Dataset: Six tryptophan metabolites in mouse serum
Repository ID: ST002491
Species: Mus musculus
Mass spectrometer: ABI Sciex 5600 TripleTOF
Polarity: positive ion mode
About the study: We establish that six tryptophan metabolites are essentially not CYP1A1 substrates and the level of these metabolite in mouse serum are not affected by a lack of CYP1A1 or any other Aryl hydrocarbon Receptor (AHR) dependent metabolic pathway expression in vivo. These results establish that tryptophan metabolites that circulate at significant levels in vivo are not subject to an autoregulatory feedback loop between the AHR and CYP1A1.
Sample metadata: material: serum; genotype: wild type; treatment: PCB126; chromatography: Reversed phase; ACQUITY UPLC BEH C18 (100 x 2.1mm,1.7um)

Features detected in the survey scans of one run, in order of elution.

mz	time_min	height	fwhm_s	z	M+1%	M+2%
684.4593	2.06	7.8e2	48	-	-	-
741.4996	2.06	5.4e2	43	-	-	-
291.9515	2.06	4.5e2	40	-	-	-
395.9423	2.06	3.6e2	19	-	-	-
432.2633	2.06	2.7e2	36	-	-	-
257.2474	2.10	1.4e3	57	1	20	-
396.2655	2.10	5.7e2	43	-	-	-
173.0296	2.10	5.6e2	17	-	-	-
280.9957	2.10	3.9e2	21	-	-	-
423.2949	2.10	3.5e2	40	-	-	-
211.0944	2.10	3.3e2	38	-	-	-
663.4301	2.10	3.3e2	40	-	-	-
556.3729	2.10	3.1e2	36	-	-	-
540.3456	2.14	6.4e2	24	-	-	-
583.3685	2.14	4.6e2	12	-	-	-
338.0291	2.14	4.4e2	31	-	-	-
584.3697	2.14	3.1e2	21	-	-	-
672.4525	2.14	2.9e2	24	-	-	-
171.0623	2.14	2.9e2	10	-	-	-
679.4594	2.14	2.8e2	26	-	-	-
204.9789	2.18	1.3e3	21	-	-	-
127.0362	2.18	1.2e3	24	-	-	-
335.1248	2.18	6.4e2	21	-	-	-
263.0187	2.18	6.2e2	14	-	-	-
371.1023	2.18	5.3e2	36	-	-	-
345.0172	2.18	5.1e2	24	-	-	-
149.0198	2.18	5.1e2	36	-	-	-
329.0381	2.18	4.2e2	19	-	-	-
698.4747	2.18	3.7e2	17	-	-	-
366.9975	2.18	3.6e2	14	-	-	-
799.5396	2.18	3.2e2	12	-	-	-
224.9923	2.18	2.7e2	10	-	-	-
244.9978	2.18	2.4e2	10	-	-	-
203.9711	2.22	1.5e3	29	-	-	-
262.0135	2.22	1.1e3	19	-	-	-
758.5268	2.22	6.1e2	12	-	-	-
217.9874	2.22	5.8e2	29	-	-	-
579.4100	2.22	5.2e2	48	-	-	-
451.2903	2.22	5.2e2	52	-	-	-
256.9427	2.22	5.2e2	19	-	-	-
629.4361	2.22	4.4e2	43	-	-	-
381.9621	2.22	4.4e2	14	-	-	-
96.9604	2.22	3.9e2	36	-	-	-
194.9518	2.22	3.8e2	19	-	-	-
528.3730	2.22	3.7e2	21	-	-	-
206.9800	2.22	3.6e2	14	-	-	-
175.9759	2.22	3.2e2	17	-	-	-
87.0434	2.22	2.6e2	14	-	-	-
626.4170	2.26	7.2e2	31	-	-	-
161.9610	2.26	5.0e2	21	-	-	-
687.4773	2.26	4.8e2	36	-	-	-
564.3817	2.26	4.2e2	10	-	-	-
59.0489	2.26	2.5e2	43	-	-	-
727.4833	2.30	1.2e3	64	1	47	25
597.4245	2.30	5.6e2	19	-	-	-
365.2519	2.30	4.7e2	31	-	-	-
115.0748	2.30	2.6e2	45	-	-	-
455.0909	2.34	1.8e3	14	-	-	-
395.2639	2.34	1.4e3	114	-	-	-
251.0635	2.34	9.8e2	17	-	-	-
263.0214	2.34	6.8e2	21	-	-	-
359.9822	2.34	6.2e2	31	-	-	-
69.0695	2.34	5.0e2	29	-	-	-
394.2439	2.34	3.7e2	19	-	-	-
155.0809	2.38	2.1e3	7	-	-	-
337.2212	2.38	1.7e3	31	-	-	-
154.0834	2.38	1.7e3	14	-	-	-
699.4863	2.38	1.5e3	112	1	54	48
598.3877	2.38	1.4e3	48	-	-	-
600.4396	2.38	1.3e3	45	-	-	-
128.0695	2.38	1.3e3	10	-	-	-
452.2857	2.38	1.1e3	7	-	-	-
539.3787	2.38	1.0e3	50	-	-	-
697.4683	2.38	8.7e2	17	-	-	-
621.4161	2.38	8.3e2	29	-	-	-
435.2910	2.38	7.4e2	19	-	-	-
424.2901	2.38	7.3e2	12	-	-	-
110.0080	2.38	6.5e2	40	-	-	-
247.0502	2.38	4.2e2	31	-	-	-
307.2115	2.38	3.5e2	33	-	-	-
525.3626	2.42	2.1e3	394	-	-	-
309.2272	2.42	1.8e3	556	-	-	-
391.2832	2.42	1.6e3	107	1	33	-
293.1959	2.42	1.6e3	24	-	-	-
744.5166	2.42	1.5e3	14	-	-	-
387.2354	2.42	1.4e3	497	-	-	-
221.0914	2.42	1.1e3	10	-	-	-
299.1465	2.42	9.9e2	36	-	-	-
786.5153	2.42	8.0e2	10	-	-	-
192.0855	2.42	7.9e2	10	-	-	-
759.5228	2.42	7.9e2	14	-	-	-
176.0667	2.42	7.1e2	14	-	-	-
605.3932	2.42	7.0e2	12	-	-	-
757.5268	2.42	6.9e2	29	-	-	-
585.4103	2.42	6.9e2	24	-	-	-
324.2394	2.42	5.6e2	21	-	-	-
671.4468	2.42	5.5e2	19	-	-	-
473.2720	2.42	4.7e2	33	-	-	-
469.1057	2.46	2.2e3	10	-	-	-
343.0629	2.46	1.8e3	10	-	-	-
